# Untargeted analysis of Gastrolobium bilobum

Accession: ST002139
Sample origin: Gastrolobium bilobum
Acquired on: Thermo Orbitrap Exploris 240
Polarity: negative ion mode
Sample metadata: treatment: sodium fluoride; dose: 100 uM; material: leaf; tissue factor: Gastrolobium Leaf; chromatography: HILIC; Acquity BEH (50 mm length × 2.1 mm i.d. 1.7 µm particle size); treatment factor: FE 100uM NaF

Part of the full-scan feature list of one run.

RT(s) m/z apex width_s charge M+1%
115 876.3874 5.7e4 1 - -
115 740.4137 5.4e4 1 - -
115 91.0095 1.0e5 4 - -
115 222.0894 5.0e4 1 - -
116 293.1242 7.5e4 1 - -
116 220.0827 2.2e5 1 - -
116 317.9514 1.3e5 3 - -
116 71.0138 8.3e4 1 - -
116 250.9647 5.0e4 3 - -
116 329.0879 2.8e5 2 - -
116 507.1355 1.5e5 2 1 28
116 230.9698 1.2e5 2 - -
116 187.1088 9.2e4 2 - -
116 436.9487 5.2e4 1 - -
116 119.0350 4.0e5 2 - -
116 293.0491 1.9e5 2 - -
116 146.0459 1.0e5 2 - -
116 173.0455 7.9e4 2 - -
116 397.0753 7.5e4 1 - -
116 309.1127 5.3e4 1 - -
116 131.0350 2.0e5 2 - -
116 172.0615 1.2e5 1 - -
116 59.0139 9.9e4 2 - -
116 144.0666 7.4e4 2 - -
116 128.0353 7.0e4 3 - -
116 118.0420 6.9e4 1 - -
116 357.1404 6.6e4 1 - -
116 300.9741 6.4e4 2 - -
116 173.0567 5.5e4 1 - -
116 330.1195 5.3e4 1 - -
116 227.0773 6.0e5 1 1 10
116 161.0455 3.4e5 2 - -
116 175.0248 3.0e5 1 - -
116 101.0244 2.7e5 2 - -
116 216.0400 2.7e5 1 - -
116 297.1191 2.3e5 1 - -
116 255.0722 2.0e5 2 - -
116 173.0094 1.8e5 2 - -
116 275.0385 1.7e5 2 - -
116 371.1195 1.5e5 2 1 33
116 143.0350 1.3e5 1 - -
116 189.0791 1.2e5 1 - -
116 412.1460 7.9e4 1 - -
116 381.1038 6.9e4 2 - -
116 231.1349 6.2e4 1 - -
116 195.0332 5.8e4 2 - -
116 157.0529 5.6e4 2 - -
116 343.1246 5.8e5 1 1 14
116 75.0087 2.5e5 9 - -
116 243.0509 1.7e5 1 - -
116 71.0138 1.2e5 1 - -
116 231.0485 1.1e5 1 - -
116 305.0179 7.3e4 2 - -
116 439.1072 6.0e4 1 - -
117 299.0984 3.4e5 2 - -
117 325.1141 1.4e5 1 - -
117 97.0118 9.9e4 1 - -
117 80.0016 5.9e4 3 - -
117 386.9400 5.2e4 3 - -
117 227.0578 8.2e4 3 - -
117 112.9885 2.2e5 1 - -
117 68.9958 1.5e5 3 - -
117 307.0647 1.4e5 2 - -
117 368.9615 5.5e4 2 - -
117 232.9867 5.4e4 1 - -
117 323.0597 9.3e4 2 - -
117 229.0482 2.0e5 2 - -
117 217.1194 9.5e4 2 - -
117 215.0328 7.5e4 2 - -
117 292.9972 6.6e4 1 - -
117 173.9262 4.2e5 1 - -
117 129.9364 2.3e5 1 - -
117 163.9857 5.7e4 6 - -
118 144.9235 5.9e5 1 - -
118 100.9336 5.4e5 1 - -
118 145.9235 6.5e4 1 - -
118 101.9338 6.1e4 2 - -
118 397.0964 1.6e5 1 - -
118 116.9285 1.2e5 3 - -
118 171.9469 6.1e4 1 - -
118 329.1090 4.4e5 1 1 15
118 326.9034 2.6e5 4 - -
118 530.8656 6.0e4 2 - -
118 136.8631 4.1e5 1 - -
118 411.1121 1.5e5 1 - -
118 308.0989 6.3e4 1 - -
118 394.8907 3.0e5 2 1 14
118 138.8602 7.1e4 1 - -
118 180.8997 6.2e4 1 - -
118 155.8742 1.2e5 1 - -
118 224.8034 7.6e4 1 - -
118 182.9778 8.7e4 9 - -
119 105.0193 4.7e5 2 - -
119 278.0993 7.0e4 1 - -
119 455.1022 6.9e4 1 - -
119 258.1460 5.2e4 1 - -
119 337.0778 4.5e5 1 - -
119 387.1146 3.1e5 1 - -
119 238.9318 5.7e4 3 - -
119 211.0823 2.2e5 1 - -
119 189.0404 1.1e5 1 - -
119 357.1040 6.9e4 2 - -
119 129.9758 3.4e5 3 - -
119 237.0252 1.7e5 1 - -
119 173.0092 1.7e5 1 - -
119 129.0193 1.5e5 1 - -
119 189.9969 1.5e5 2 - -
119 234.0231 1.1e5 3 - -
119 259.9248 1.1e5 1 - -
119 258.9258 1.1e5 1 - -
119 195.0333 9.3e4 1 - -
119 233.9706 9.1e4 1 - -
119 111.0088 7.7e4 2 - -
119 131.0350 6.4e4 2 - -
119 371.1195 6.2e4 1 - -
119 165.0225 6.2e4 1 - -
119 192.0230 6.0e4 1 - -
119 263.9275 6.0e4 1 - -
119 269.0699 5.5e4 1 - -
119 257.9254 5.3e4 1 - -
119 306.9192 5.2e4 5 - -
119 274.9739 5.5e5 1 - -
119 229.9372 4.5e5 1 - -
119 217.0330 3.3e5 1 - -
119 147.0299 2.8e5 1 - -
119 217.1195 2.4e5 1 - -
119 173.0066 1.5e5 2 - -
119 99.0088 1.5e5 2 - -
119 130.0509 1.5e5 1 - -
119 172.9579 1.3e5 1 - -
119 218.9636 1.2e5 1 - -
119 255.9269 1.0e5 1 - -
119 142.9817 9.4e4 1 - -
119 198.0384 8.9e4 1 - -
119 247.0436 7.7e4 2 - -
119 187.1088 7.2e4 1 - -
119 231.0484 6.6e4 2 - -
119 261.0593 6.6e4 1 - -
119 343.9686 5.4e4 1 - -
119 203.9368 5.3e4 1 - -
119 185.9474 5.3e4 1 - -
119 145.0506 5.1e4 1 - -
119 144.0302 2.0e5 1 - -
119 233.9296 1.9e5 1 - -
119 261.9254 1.7e5 1 - -
119 212.0176 1.2e5 1 - -
119 249.9421 7.1e4 1 - -
119 57.9757 6.9e4 3 - -
119 390.8704 5.1e4 1 - -
119 300.9205 5.1e4 2 - -
119 182.9992 9.1e4 7 - -
119 102.9568 7.0e4 4 - -
119 364.1551 6.0e4 1 - -
120 417.0786 1.2e5 1 - -
120 184.9844 5.2e4 3 - -
120 68.9958 1.4e5 2 - -
120 198.0796 8.1e4 1 - -
120 157.8719 7.7e4 2 - -
120 307.0670 2.2e5 1 - -
120 258.9159 1.7e5 4 - -
120 462.8782 8.6e4 4 - -
120 226.8013 5.4e4 5 - -
120 435.8940 1.1e5 4 - -
120 210.0078 5.3e4 1 - -
121 98.9068 1.0e5 2 - -
121 80.0016 5.2e4 2 - -
121 327.9958 9.0e4 1 - -
121 142.8966 6.3e4 6 - -
121 397.0964 5.2e5 1 1 17
121 378.9929 1.2e5 1 - -
121 321.0774 1.1e5 1 - -
121 101.0244 8.0e4 2 - -
121 346.0990 4.8e5 1 1 10
121 353.0702 4.7e5 1 1 11
121 283.1035 4.7e5 1 1 11
121 302.0729 4.7e5 1 - -
121 275.0539 4.5e5 1 1 10
121 118.0509 4.4e5 0 - -
121 319.0802 2.8e5 1 - -
121 403.0668 7.8e4 1 - -
121 447.0933 6.6e4 1 - -
121 285.0828 2.1e5 1 - -
121 389.1301 1.9e5 1 - -
121 433.1565 1.3e5 1 - -
121 345.1038 9.7e4 1 - -
121 174.0772 7.2e4 1 - -
121 221.0667 5.6e4 1 - -
121 227.0549 6.5e4 3 - -
121 419.1406 6.0e4 1 - -
121 402.1618 4.4e5 1 1 17
121 441.1225 2.4e5 1 1 20
121 322.0133 2.2e5 1 - -
121 302.0470 1.5e5 1 - -
122 327.1297 4.9e5 1 1 12
122 254.0258 4.3e5 1 - -
122 446.1880 4.1e5 1 - -
122 258.9790 3.3e5 1 - -
122 390.1252 2.5e5 1 - -
122 304.0341 2.0e5 1 - -
122 363.1064 1.9e5 1 - -
